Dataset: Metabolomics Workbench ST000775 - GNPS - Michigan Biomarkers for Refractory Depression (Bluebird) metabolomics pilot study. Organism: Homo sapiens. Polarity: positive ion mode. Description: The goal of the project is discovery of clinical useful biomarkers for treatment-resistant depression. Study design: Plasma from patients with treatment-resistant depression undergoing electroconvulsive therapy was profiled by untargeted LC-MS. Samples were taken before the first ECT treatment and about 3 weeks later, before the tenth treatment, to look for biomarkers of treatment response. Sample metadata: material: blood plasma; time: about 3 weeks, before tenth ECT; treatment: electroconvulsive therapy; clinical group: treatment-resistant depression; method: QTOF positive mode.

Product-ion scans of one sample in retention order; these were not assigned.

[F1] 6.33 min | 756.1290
  124.9983 4.7
  184.0738 100.0
  185.0757 4.1

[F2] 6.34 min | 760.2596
  125.0002 7.3
  184.0735 100.0
  185.0761 40.6
  186.0779 16.5
  758.1382 7.5

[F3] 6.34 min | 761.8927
  184.0735 100.0
  185.0767 48.3
  186.0779 37.3
  187.0804 5.4
  759.1367 6.4

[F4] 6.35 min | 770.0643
  184.0734 10.3
  579.5359 15.3
  580.5381 100.0
  581.5415 31.8
  721.4775 4.5
  752.5515 5.2
  758.5680 25.3
  759.5725 22.8

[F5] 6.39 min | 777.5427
  184.0740 8.0
  478.2601 1.1
  478.3307 11.8
  479.3347 1.3
  490.3032 1.2
  502.3343 15.6
  503.3344 1.2
  575.4926 2.0
  575.5158 3.5
  637.4237 2.7
  649.4209 3.2
  737.4440 2.5
  758.5768 8.8
  759.5802 2.5
  760.5702 1.1
  761.4493 1.2
  769.5327 3.2
  777.5440 100.0

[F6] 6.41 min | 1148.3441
  184.0741 20.9
  721.4597 7.4
  746.5593 8.5
  746.5837 5.2
  758.5710 100.0
  759.5743 10.1
  760.5667 6.7
  780.5486 72.0
  781.5365 4.6
  784.5891 7.1
  785.5821 6.2
  806.5709 5.3
  808.5862 24.1
  1148.3435 14.6

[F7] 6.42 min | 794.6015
  184.0741 44.0
  185.0770 7.7
  579.5355 5.9
  605.5519 13.8
  758.5706 5.2
  780.5457 6.1
  782.5713 4.4
  784.5828 46.5
  785.5861 100.0
  786.5905 87.5
  787.5948 32.5

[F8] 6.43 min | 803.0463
  184.0717 35.2
  184.0924 6.9
  443.2659 4.8
  478.3292 10.5
  502.3145 5.1
  502.3432 11.3
  503.3749 3.1
  504.3391 21.6
  505.3506 3.6
  526.3293 4.2
  662.4286 7.0
  744.5455 3.7
  782.5699 10.9
  784.5193 5.1
  784.5765 8.8
  785.6003 33.0
  786.6238 14.6
  803.0496 100.0

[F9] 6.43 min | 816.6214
  184.0744 16.9
  758.5685 100.0
  816.6141 20.7

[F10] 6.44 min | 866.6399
  184.0740 11.4
  808.5849 100.0
  866.6356 18.5

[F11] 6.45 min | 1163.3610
  184.0734 8.1
  758.5674 50.4
  759.5721 9.3
  784.5847 100.0
  785.5862 13.4

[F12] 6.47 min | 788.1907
  184.0732 100.0
  185.0768 41.1
  186.0779 30.7
  187.0805 4.4
  784.5830 4.5
  785.6003 6.4

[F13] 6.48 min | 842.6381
  184.0739 13.0
  784.5839 100.0
  842.6362 14.0

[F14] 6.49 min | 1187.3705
  184.0734 6.5
  747.4956 5.9
  772.5840 7.6
  784.5862 95.4
  785.5875 13.9
  806.5677 100.0
  807.5673 12.8
  808.5781 6.4
  1187.3590 26.5

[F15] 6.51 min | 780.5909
  184.0741 96.7
  185.0760 4.3
  575.5057 7.3
  597.4885 24.3
  639.5292 8.4
  721.4809 32.7
  758.5682 100.0
  759.5715 88.4

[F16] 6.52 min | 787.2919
  184.0745 100.0
  185.0773 35.2
  186.0787 23.0
  772.5845 19.5
  784.5834 21.4
  785.0701 4.5

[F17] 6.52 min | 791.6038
  184.0739 100.0
  185.0773 13.2
  605.5518 9.5
  606.5532 79.1
  649.5267 4.3
  650.5200 73.3
  733.6083 5.0
  758.5700 4.2
  784.5845 4.1
  789.0344 4.6

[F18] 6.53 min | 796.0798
  184.0736 100.0
  579.5341 16.0
  580.5341 4.3
  623.5016 8.5
  624.5025 7.9
  747.4939 11.6
  748.4922 7.4
  784.5839 72.9
  785.5859 57.3
  796.0731 10.6

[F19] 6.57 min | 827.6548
  184.0725 25.6
  185.0756 2.8
  463.3311 4.1
  768.5826 6.8
  769.5869 49.9
  809.6518 2.6
  827.6596 100.0

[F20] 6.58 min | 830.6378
  184.0737 14.3
  647.5009 21.9
  771.4902 26.6
  772.5855 100.0

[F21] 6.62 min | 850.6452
  184.0744 12.9
  792.5901 100.0
  850.6365 21.1

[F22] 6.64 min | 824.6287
  184.0734 17.4
  766.5729 100.0

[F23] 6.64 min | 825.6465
  184.0731 16.4
  766.5743 7.5
  767.5771 100.0

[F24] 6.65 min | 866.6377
  184.0739 11.1
  808.5839 100.0
  866.6299 18.9

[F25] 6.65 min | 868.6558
  184.0741 10.4
  810.5984 100.0
  868.6524 16.7

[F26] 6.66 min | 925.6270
  184.0735 16.4
  731.6011 100.0
  810.5977 8.9
  925.6335 21.4

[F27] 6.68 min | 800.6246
  184.0743 22.4
  742.5729 100.0
  800.6129 58.6

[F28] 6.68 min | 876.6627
  184.0738 10.4
  761.5907 5.3
  818.6055 100.0
  876.6591 14.6

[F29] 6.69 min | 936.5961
  184.0741 11.3
  742.5716 100.0
  936.6055 29.6

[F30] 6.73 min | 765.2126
  125.0004 4.3
  184.0735 70.3
  185.0772 30.6
  186.0781 34.1
  187.0814 10.1
  478.3296 4.6
  577.4974 6.0
  579.5286 26.9
  580.5353 100.0
  624.5035 5.2
  760.5791 50.3
  761.5635 4.6

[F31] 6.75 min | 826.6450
  184.0735 16.8
  768.5856 100.0
  826.6357 28.7

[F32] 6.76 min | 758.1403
  184.0741 100.0
  185.0752 5.9

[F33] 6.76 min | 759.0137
  184.0742 100.0
  185.0768 11.5

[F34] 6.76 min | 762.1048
  125.0004 6.7
  184.0741 100.0
  185.0769 30.4
  186.0780 5.4
  759.1466 4.1

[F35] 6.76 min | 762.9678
  125.0005 5.2
  184.0742 100.0
  185.0771 41.6
  186.0785 18.0
  760.1481 6.1

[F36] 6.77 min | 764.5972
  184.0740 13.3
  185.0770 6.5
  186.0782 6.2
  187.0810 1.7
  579.5325 14.1
  623.5112 0.7
  762.1201 0.6
  764.5955 100.0

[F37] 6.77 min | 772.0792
  184.0736 100.0
  185.0768 9.5
  577.5259 5.5
  599.5023 12.6
  600.5032 7.5
  723.4976 19.3
  724.4971 10.9
  760.5836 90.1
  761.5821 82.8
  762.5910 7.1
  772.0731 15.9

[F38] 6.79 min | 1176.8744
  184.0734 12.3
  760.5825 100.0
  761.5927 13.0
  782.5629 8.9
  834.5962 34.2
  1176.8590 34.1

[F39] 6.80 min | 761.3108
  125.0001 7.6
  184.0735 100.0
  184.9631 4.5
  185.0759 33.0
  759.1482 13.4

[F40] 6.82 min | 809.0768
  146.9806 5.9
  184.0728 100.0
  185.0766 5.7
  603.5392 6.9
  625.5156 20.5
  626.5187 12.2
  673.5117 11.3
  674.5197 7.7
  723.5024 8.2
  749.5057 22.6
  750.5101 18.4
  760.5844 61.8
  761.5886 50.6
  782.5686 54.2
  783.5703 48.2
  797.5096 11.5
  798.5108 9.1
  809.0803 20.0

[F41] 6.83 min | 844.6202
  184.0736 13.9
  786.5986 100.0

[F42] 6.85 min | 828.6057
  184.0736 17.5
  770.6024 32.4
  828.6113 100.0

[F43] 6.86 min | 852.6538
  184.0737 12.8
  794.6039 100.0
  852.6552 16.9

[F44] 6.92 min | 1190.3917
  184.0733 6.3
  786.5983 79.9
  787.6032 12.0
  808.5819 100.0
  809.5836 12.4
  810.6016 4.4
  1190.3884 21.6

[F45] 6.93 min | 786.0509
  86.0981 4.1
  125.0004 10.5
  184.0739 100.0
  184.9639 8.1
  524.3704 8.0
  784.0806 18.7

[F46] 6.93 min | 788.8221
  125.0007 8.0
  184.0741 100.0
  185.0766 53.0
  186.0785 30.4
  786.0785 15.5

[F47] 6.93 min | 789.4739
  184.0741 100.0
  185.0770 45.1
  186.0783 31.5
  187.0805 4.3
  787.0710 8.4

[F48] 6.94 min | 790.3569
  184.0737 100.0
  185.0765 47.3
  186.0782 46.2
  187.0804 8.1
  605.5556 8.8
  788.0676 4.1
  788.1063 4.6

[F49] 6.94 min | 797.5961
  184.0741 39.1
  608.5677 6.0
  625.5176 11.9
  749.5050 16.6
  786.6011 100.0
  787.6062 10.8
  788.6046 4.4

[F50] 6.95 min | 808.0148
  184.0737 68.3
  185.0765 8.7
  603.5349 4.3
  625.5162 17.7
  749.5090 22.8
  786.5943 85.9
  787.6021 100.0
  788.6046 38.6

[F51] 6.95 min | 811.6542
  125.0006 6.7
  184.0742 100.0
  185.0768 36.5
  809.0045 15.3

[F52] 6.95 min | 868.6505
  184.0743 11.7
  810.6006 100.0
  868.6467 19.5

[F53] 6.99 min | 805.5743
  184.0737 4.5
  185.0757 0.7
  443.2583 0.7
  502.3290 11.1
  503.3411 0.6
  506.2936 0.6
  506.3615 9.3
  603.5349 5.3
  622.5293 1.1
  663.4376 4.2
  664.2687 0.7
  665.4555 1.3
  746.5086 1.3
  765.4703 2.3
  786.5997 5.1
  787.6083 1.1
  805.5720 100.0

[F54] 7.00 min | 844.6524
  184.0746 12.3
  786.5970 100.0
  844.6495 14.5

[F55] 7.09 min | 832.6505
  184.0736 14.7
  649.5164 7.8
  773.5089 9.5
  774.6008 100.0

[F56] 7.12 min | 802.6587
  184.0742 23.4
  744.5916 100.0

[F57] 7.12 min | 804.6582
  184.0736 14.0
  746.6056 100.0
  804.6506 18.4

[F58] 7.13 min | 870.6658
  184.0741 10.3
  812.6138 100.0
  870.6677 13.5

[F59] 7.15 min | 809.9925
  184.0735 100.0
  626.5188 9.8
  750.5030 13.4
  786.5956 4.7
  787.5938 4.1
  788.5992 4.5

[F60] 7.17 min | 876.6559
  184.0746 12.3
  577.5200 4.8
  816.5129 9.7
  817.5094 5.7
  818.6057 100.0

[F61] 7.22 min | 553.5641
  252.2692 8.3
  253.2721 7.7
  264.2698 72.0
  265.2729 75.8
  282.2798 11.5
  283.2830 11.5
  505.5162 6.8
  517.5168 21.3
  535.5272 100.0

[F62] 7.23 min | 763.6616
  125.0004 4.7
  184.0743 100.0
  185.0772 31.2
  761.1586 9.3

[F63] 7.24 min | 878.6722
  184.0741 12.6
  820.6187 100.0
  878.6688 15.0

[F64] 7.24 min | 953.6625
  184.0733 18.6
  759.6364 100.0
  953.6652 24.4

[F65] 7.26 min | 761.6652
  184.0739 100.0
  185.0766 29.0
  186.0772 11.1
  743.6283 4.7

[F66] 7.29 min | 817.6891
  184.0730 28.0
  759.5583 8.4
  759.6349 100.0

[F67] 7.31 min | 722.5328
  579.5323 11.1
  580.5352 18.2
  581.5409 100.0

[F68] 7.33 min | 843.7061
  184.0740 20.0
  785.6519 100.0
  843.7023 14.9

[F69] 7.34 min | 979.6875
  184.0737 13.8
  785.6517 100.0
  979.6788 19.4

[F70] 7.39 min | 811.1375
  184.0743 100.0
  793.6574 8.9
  809.0695 4.7

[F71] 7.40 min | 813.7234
  184.0743 100.0
  185.0773 39.5
  186.0786 14.2
  795.6630 9.8
  811.0613 7.7

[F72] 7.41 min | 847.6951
  184.0746 12.5
  788.6162 8.8
  789.6191 100.0

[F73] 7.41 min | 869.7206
  184.0740 19.3
  811.6658 100.0
  869.7130 14.3

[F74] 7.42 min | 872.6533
  184.0738 19.1
  814.6301 100.0
  872.6570 73.1
